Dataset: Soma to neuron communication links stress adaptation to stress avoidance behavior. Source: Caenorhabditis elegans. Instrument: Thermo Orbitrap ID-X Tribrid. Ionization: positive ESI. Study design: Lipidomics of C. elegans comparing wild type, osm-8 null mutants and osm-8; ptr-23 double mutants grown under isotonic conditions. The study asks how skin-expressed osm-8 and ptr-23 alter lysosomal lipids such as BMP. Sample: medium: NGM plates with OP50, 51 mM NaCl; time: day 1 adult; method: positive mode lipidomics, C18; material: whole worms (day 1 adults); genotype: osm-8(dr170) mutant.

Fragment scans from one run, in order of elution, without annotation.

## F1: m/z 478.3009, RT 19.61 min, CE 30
88.1118 100

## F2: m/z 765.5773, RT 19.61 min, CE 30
85.3707 9
102.1275 100
103.1313 13
145.1499 7

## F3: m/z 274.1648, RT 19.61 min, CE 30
54.9055 81
57.0562 100
194.8967 85
236.1154 88

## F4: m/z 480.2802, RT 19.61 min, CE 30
88.1118 100
89.1152 24
113.7066 10
141.3890 11
169.1096 11
182.5362 11
224.3576 11
237.6990 9

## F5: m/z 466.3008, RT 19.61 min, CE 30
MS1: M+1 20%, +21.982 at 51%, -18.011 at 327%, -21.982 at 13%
59.0604 57
65.9755 48
88.1119 100
103.1267 55

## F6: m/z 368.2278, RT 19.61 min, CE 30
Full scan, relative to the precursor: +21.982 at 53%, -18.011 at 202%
50.6553 93
60.0830 76
64.8250 79
78.2467 100
82.8376 91
130.8832 99
147.2331 97
291.0960 85

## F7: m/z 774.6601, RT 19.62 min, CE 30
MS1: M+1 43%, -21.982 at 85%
92.8451 65
95.0853 90
102.1276 100
184.0730 91

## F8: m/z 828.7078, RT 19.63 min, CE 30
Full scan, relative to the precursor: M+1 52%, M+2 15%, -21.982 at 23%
179.1547 94
184.0727 98
294.7869 100
568.9554 92

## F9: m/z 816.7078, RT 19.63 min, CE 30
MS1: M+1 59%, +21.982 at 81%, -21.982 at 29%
115.8398 46
139.1381 49
184.0740 100
184.9038 53
215.1116 46
632.6417 44

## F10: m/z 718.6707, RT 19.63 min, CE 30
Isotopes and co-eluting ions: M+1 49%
83.1050 5
114.0617 6
127.9642 5
282.2791 100
283.2839 8
339.2901 45

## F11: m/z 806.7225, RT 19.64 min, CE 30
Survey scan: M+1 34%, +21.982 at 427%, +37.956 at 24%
88.1120 100
184.0736 49
506.3943 40

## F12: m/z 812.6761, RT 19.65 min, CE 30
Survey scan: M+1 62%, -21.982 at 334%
182.1745 77
182.1948 94
184.0735 100
208.2636 88
248.8750 88
341.9442 87
464.5055 97
807.3979 89

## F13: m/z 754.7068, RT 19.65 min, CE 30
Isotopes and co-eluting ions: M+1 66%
154.0749 64
167.9187 68
184.0735 100
184.2243 76
325.8821 71
370.3088 79
393.7419 85

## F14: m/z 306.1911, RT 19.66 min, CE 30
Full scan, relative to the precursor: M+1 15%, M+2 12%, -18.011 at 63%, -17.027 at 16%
53.3890 95
61.4678 93
103.6506 98
108.2499 93
146.9217 100

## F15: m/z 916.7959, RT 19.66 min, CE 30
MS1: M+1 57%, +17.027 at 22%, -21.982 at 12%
103.0057 80
116.0906 77
159.9641 79
183.9257 80
308.1210 78
358.9281 77
546.5381 81
559.2966 82
608.3623 76
650.3062 80
698.4459 100
746.0661 81
813.1056 85
853.8571 81

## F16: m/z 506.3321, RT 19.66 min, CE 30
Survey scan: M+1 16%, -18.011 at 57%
88.1120 100
155.2300 15
192.2518 14
193.4226 15
206.9552 14
235.2772 14
333.4637 16

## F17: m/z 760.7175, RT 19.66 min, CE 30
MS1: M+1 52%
88.1120 47
89.0598 77
102.1276 100
133.0857 49
282.1093 35

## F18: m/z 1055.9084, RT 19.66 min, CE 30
110.8899 69
117.5575 83
184.0758 100
288.3306 71

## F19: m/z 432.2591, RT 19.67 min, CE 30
86.0704 10
88.1119 100
119.0859 16
159.0652 12

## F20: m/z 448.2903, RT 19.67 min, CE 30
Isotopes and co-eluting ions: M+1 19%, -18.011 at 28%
74.0967 11
78.1836 10
86.3652 10
88.1119 100
98.3948 9
115.7377 10
199.4591 9
227.6683 9
282.4013 11

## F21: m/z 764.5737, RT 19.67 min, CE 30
102.1276 100
121.1014 5
135.1175 5
505.4303 5
506.4287 12
507.4333 8
520.4456 6
521.4490 5

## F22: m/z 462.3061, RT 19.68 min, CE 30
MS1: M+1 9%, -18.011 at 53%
56.5004 18
58.2044 18
69.8625 20
69.9431 20
88.1120 100
102.1278 36
114.6295 17
119.6468 18
247.5802 23

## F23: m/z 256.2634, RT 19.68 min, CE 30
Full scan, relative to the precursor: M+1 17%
119.9819 8
171.8339 8
194.0094 9
256.2634 100

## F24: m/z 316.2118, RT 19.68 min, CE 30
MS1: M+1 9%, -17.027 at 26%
55.9915 62
63.0537 76
316.2140 100

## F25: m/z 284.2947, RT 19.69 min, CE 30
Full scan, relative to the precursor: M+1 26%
53.3990 12
58.7174 13
110.8678 14
122.5502 12
135.1214 11
189.7097 14
220.6209 13
232.3553 13
284.2946 100

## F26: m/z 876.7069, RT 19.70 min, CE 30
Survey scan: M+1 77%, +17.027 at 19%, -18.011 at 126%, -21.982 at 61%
93.0705 57
105.0690 51
131.0857 62
145.1011 66
184.0735 68
399.0776 47
557.4611 100
651.9444 45
676.7664 49
695.0539 44
814.9373 43
848.7105 42

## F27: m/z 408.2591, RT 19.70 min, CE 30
58.8052 98
133.0860 93
193.6219 100

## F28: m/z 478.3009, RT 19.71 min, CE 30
88.1119 100

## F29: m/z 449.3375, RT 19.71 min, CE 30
59.0603 100
60.0807 18
88.1120 50
168.0527 15

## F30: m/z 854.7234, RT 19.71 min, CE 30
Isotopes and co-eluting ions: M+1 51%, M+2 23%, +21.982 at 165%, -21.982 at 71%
92.7666 82
106.7761 100
167.6287 83
184.0748 87
816.7573 95

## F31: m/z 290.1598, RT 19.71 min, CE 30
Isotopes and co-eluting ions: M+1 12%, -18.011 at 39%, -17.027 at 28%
78.9395 39
126.0601 37
127.0750 60
169.0859 76
170.9638 38
205.9876 100
208.9394 39

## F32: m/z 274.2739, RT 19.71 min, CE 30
56.6713 13
60.5968 12
74.9468 12
93.1434 11
94.0780 12
94.8196 12
274.2746 100

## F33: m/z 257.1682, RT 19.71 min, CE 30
142.1417 12
246.1399 11
257.1666 100

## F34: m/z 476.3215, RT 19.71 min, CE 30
88.1120 100
99.9391 23
193.0963 24
228.8146 26

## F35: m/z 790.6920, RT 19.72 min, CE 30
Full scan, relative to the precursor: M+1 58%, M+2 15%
89.0596 79
133.0858 69
184.0735 100
347.0116 35
547.4615 37
745.2612 37
746.1510 38

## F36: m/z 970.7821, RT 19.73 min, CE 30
282.2790 100
310.3113 7
563.5035 20
591.5719 11

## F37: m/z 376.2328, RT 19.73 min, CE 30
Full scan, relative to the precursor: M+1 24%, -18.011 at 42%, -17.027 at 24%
56.0145 18
88.1118 100
200.1658 17
268.8210 19

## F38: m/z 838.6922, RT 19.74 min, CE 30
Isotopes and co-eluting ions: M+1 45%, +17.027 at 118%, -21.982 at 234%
184.0740 64
210.1946 54
299.0153 57
300.3621 56
340.3262 100
368.3534 77

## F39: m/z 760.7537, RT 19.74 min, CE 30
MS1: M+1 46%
89.0597 100
100.9223 42
101.1374 34
102.1276 77
133.0866 70
184.0748 41
522.8591 37

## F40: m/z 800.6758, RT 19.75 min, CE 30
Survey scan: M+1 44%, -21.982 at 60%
107.0857 60
109.1011 58
118.9308 30
121.1013 42
124.9630 31
135.1172 36
184.0736 100
432.8982 37
464.2895 38
533.4551 87
557.4647 40

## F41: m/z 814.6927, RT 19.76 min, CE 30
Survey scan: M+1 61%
93.0696 49
95.0857 87
107.0853 42
109.1019 47
121.1012 76
135.1172 57
184.0736 40
311.2547 39
517.4250 40
519.4440 100
543.4368 33
547.4775 70
571.4761 85
639.5735 33

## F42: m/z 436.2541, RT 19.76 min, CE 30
71.0856 13
149.0232 100
167.0343 21
270.9460 6
410.1533 5

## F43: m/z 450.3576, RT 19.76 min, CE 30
59.0603 38
60.0807 42
60.4226 16
61.3509 19
88.1119 100
196.5332 17

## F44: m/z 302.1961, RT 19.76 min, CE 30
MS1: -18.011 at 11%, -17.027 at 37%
50.5584 87
57.0608 82
57.3855 84
62.0006 78
76.4838 100
82.7632 78
92.3644 85
211.7279 86

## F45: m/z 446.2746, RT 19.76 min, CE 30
88.1118 100
99.0349 13
102.1276 29
157.5169 13

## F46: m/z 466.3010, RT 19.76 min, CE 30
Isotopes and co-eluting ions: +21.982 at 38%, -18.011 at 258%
88.1121 100
89.9896 43
117.8681 43
154.8119 45

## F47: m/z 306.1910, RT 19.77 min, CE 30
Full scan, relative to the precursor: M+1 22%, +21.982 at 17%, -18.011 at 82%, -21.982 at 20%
83.4323 79
89.4582 96
132.3812 100
185.8875 86

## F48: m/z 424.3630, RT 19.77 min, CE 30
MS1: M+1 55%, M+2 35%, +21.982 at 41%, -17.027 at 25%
88.1118 64
89.0596 75
133.0858 61
239.1479 100
269.8299 33

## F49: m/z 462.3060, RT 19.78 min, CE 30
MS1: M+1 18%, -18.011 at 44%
59.0604 17
66.2586 16
82.8473 15
88.1117 100
102.1275 48
238.3952 15

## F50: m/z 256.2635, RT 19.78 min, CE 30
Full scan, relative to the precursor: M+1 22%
95.0938 8
137.0597 7
194.0092 8
256.2627 100

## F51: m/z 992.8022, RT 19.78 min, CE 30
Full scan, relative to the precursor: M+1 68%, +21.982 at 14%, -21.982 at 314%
120.9662 69
402.2389 100
591.5718 53
711.5281 77

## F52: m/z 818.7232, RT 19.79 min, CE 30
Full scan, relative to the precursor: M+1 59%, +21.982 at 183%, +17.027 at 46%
184.0733 100
457.9304 89

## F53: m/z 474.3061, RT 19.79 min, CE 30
54.8909 14
59.0602 28
88.1118 100
102.1274 27

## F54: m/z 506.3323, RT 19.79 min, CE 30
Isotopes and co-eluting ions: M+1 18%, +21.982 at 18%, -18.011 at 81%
67.4316 10
69.9628 10
88.1118 100
150.3318 11
164.4136 12
272.0159 11

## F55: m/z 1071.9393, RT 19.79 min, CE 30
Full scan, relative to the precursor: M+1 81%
271.1594 61
271.1983 68
338.3122 74
514.6880 56
577.5195 100
626.6584 79
879.0386 92

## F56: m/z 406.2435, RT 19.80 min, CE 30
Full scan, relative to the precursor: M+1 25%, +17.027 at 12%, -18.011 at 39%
52.1353 29
59.0603 20
59.2168 18
88.1117 100
97.6746 17
102.1273 18
151.4415 17

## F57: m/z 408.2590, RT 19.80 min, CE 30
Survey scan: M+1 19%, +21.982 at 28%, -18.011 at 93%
88.1115 100
89.9035 77
285.4655 95

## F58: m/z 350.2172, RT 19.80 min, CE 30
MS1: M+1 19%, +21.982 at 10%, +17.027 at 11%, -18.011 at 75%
109.6760 87
149.1138 100
193.3869 96
228.7107 87
237.4490 92
271.6044 91
282.0240 98

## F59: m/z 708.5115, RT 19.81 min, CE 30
81.0828 17
88.1121 32
110.8775 16
274.7116 20
278.2832 25
370.4195 17
495.2662 79
496.2716 22
551.3319 100
607.3856 54
663.4495 32

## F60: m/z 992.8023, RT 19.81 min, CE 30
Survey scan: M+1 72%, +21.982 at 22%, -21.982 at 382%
120.9658 100
172.1709 66
566.2219 64

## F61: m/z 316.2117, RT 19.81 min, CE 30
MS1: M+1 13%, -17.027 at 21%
54.1568 66
65.5815 67
88.1119 100
101.3427 60
185.5014 66
190.8420 74
316.2147 97

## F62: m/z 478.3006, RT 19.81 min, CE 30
88.1119 100

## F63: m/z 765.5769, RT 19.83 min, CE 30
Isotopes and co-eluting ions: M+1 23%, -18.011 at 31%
102.1275 100
103.1310 13
277.1702 6
298.2424 6
549.4810 7
729.7112 7

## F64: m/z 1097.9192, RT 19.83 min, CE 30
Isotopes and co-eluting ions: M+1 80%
390.8893 67
603.5331 100

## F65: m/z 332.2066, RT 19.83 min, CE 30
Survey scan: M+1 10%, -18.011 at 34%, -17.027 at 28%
88.1119 100
169.0870 37
260.8908 35
306.8773 41

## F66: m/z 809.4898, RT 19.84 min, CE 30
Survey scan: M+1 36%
88.1123 100
123.9361 67
208.0337 92
301.1378 83
395.2934 83

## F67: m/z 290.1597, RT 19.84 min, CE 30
120.1578 31
169.0865 100
187.9770 68
251.0135 33

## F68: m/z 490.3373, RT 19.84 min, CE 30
59.0602 20
88.1118 100
102.1278 27
137.9626 17

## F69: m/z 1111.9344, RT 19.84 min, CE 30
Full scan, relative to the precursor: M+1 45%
147.9593 56
446.3691 56
603.5278 100
1061.6056 57

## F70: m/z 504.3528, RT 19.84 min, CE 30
59.0603 20
88.1120 100
102.1277 46
500.0528 18

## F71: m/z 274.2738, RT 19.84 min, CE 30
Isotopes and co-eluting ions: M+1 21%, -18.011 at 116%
195.6438 11
215.4297 13
274.2748 100

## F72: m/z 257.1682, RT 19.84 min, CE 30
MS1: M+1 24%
55.3526 13
175.0898 21
257.1676 100

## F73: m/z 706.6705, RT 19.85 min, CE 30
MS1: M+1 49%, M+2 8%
84.9964 82
147.0437 94
215.8781 100
369.1318 94

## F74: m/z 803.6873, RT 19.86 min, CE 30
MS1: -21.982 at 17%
95.0858 61
184.0731 100
275.2231 61
283.9413 54
461.0655 53
560.4738 72

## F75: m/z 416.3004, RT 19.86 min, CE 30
88.1120 100
102.1277 42
119.0858 42
265.3078 30
359.6692 26

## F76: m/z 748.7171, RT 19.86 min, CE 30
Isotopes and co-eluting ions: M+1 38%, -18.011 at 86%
88.1120 100
146.9621 39
203.8680 43
735.5017 38

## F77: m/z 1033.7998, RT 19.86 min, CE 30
310.3106 64
341.3060 45
396.7238 23
403.4656 27
627.5347 100

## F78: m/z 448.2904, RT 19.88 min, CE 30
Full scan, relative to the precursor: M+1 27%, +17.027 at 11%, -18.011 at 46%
58.7137 10
86.2827 10
88.1118 100
89.2502 10
164.5274 12
225.4496 9
248.6045 11

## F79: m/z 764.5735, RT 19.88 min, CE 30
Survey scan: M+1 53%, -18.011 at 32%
102.1274 100
520.4435 4

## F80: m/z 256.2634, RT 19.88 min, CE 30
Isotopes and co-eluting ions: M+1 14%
65.6685 9
67.2923 8
80.2926 12
194.0088 15
256.2629 100

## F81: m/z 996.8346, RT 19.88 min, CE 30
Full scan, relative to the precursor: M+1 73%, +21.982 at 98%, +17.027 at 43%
149.0110 6
282.2786 12
310.3105 100
311.3163 7
589.5439 13

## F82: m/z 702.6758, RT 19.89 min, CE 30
89.0596 100
133.0857 89
177.1129 27
402.0097 16

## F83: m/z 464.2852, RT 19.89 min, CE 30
74.0963 100
88.1119 23
200.7265 10
445.8506 9

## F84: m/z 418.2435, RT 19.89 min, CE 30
88.1121 100
102.1278 37
315.3263 27
376.7767 37

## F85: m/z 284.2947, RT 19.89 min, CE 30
91.0929 14
254.9637 15
275.1830 15
284.2935 100

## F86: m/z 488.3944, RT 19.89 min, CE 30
88.1118 100
196.1512 15

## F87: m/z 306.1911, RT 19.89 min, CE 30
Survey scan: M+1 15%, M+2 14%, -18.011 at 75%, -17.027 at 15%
50.1255 84
50.9012 89
53.5403 99
97.9685 100
121.3924 84

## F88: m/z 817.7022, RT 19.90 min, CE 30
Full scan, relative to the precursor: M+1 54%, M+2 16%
103.9732 39
134.9689 46
184.0739 100
202.7911 46
294.0260 44
504.3235 46

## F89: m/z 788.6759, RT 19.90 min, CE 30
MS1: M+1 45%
95.0854 51
109.1011 39
149.1309 32
184.0740 90
354.9736 31
432.4738 28
531.4417 37
532.4453 100
737.2216 32

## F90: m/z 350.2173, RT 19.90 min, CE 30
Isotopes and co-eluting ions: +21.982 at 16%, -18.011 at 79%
53.6579 97
54.1545 84
67.0042 86
67.2485 100

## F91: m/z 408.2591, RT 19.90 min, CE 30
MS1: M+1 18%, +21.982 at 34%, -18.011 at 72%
50.8207 83
53.3581 81
54.4497 88
69.1578 88
72.3014 86
74.3355 97
81.6172 78
91.5232 82
130.5655 82
139.4906 100
174.9238 85
